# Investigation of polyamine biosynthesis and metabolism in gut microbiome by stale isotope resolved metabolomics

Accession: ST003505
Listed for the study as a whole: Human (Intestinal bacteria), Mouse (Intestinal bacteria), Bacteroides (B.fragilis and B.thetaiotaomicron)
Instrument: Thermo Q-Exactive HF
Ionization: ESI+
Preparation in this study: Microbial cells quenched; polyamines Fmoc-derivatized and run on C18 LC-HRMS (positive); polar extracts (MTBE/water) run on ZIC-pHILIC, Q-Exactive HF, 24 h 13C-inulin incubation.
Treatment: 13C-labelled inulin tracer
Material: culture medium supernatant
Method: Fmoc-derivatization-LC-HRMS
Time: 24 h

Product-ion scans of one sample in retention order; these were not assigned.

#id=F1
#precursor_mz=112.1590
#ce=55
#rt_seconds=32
59.0056	95.36
61.2718	98.05
65.3925	87.21
70.9031	95.90
73.6184	95.70
74.3631	100.00
81.1845	96.24
83.3191	97.27

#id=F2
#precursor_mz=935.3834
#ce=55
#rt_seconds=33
65.8404	84.42
71.1898	82.91
73.4192	84.57
119.9651	72.75
147.1901	74.51
282.4695	100.00
930.2486	95.80

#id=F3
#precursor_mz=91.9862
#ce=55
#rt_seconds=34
53.0394	21.24
57.9356	17.89
59.9310	72.30
61.9286	12.12
65.0393	14.33
76.9335	9.41
79.9969	4.24
86.9416	6.56
88.0047	5.68
89.0024	100.00
90.0011	20.53

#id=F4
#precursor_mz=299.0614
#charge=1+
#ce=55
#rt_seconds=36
73.0475	56.79
91.0578	100.00
92.0616	8.30
225.0432	13.53
226.0415	11.25
227.0395	14.87
228.0235	9.75
266.9983	31.54
267.9993	64.55
268.9966	94.38
283.0291	26.42
284.0322	48.29
285.0282	60.74
299.0601	13.96

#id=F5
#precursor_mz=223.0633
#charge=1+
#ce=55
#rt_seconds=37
73.0475	33.79
75.0264	4.07
79.0547	4.31
91.0581	57.08
93.0702	16.26
155.9747	4.62
169.0344	14.38
207.0313	13.15
209.0115	100.00
210.0111	14.43
214.9853	6.34

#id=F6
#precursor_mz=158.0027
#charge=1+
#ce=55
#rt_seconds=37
55.9352	30.69
71.9301	4.51
72.9378	15.53
78.9976	29.20
90.9481	5.73
97.0080	100.00
106.9922	20.52
125.0025	46.53
128.9507	5.71

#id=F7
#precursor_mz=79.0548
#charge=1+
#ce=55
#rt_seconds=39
51.0238	4.46
53.0395	34.25
55.0187	1.64
56.9657	4.43
61.0114	1.58
63.9985	4.93
77.0392	5.05
79.0548	100.00

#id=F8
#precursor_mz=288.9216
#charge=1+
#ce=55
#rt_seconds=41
64.9781	14.92
90.9771	100.00

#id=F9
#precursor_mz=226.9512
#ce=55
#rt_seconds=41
90.9771	100.00

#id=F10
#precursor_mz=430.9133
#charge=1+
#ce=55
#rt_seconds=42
90.9771	100.00
158.9639	4.14

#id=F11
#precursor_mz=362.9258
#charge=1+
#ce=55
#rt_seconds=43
90.9771	100.00

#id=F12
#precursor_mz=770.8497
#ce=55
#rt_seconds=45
90.9771	100.00
158.9639	26.83
226.9510	5.92
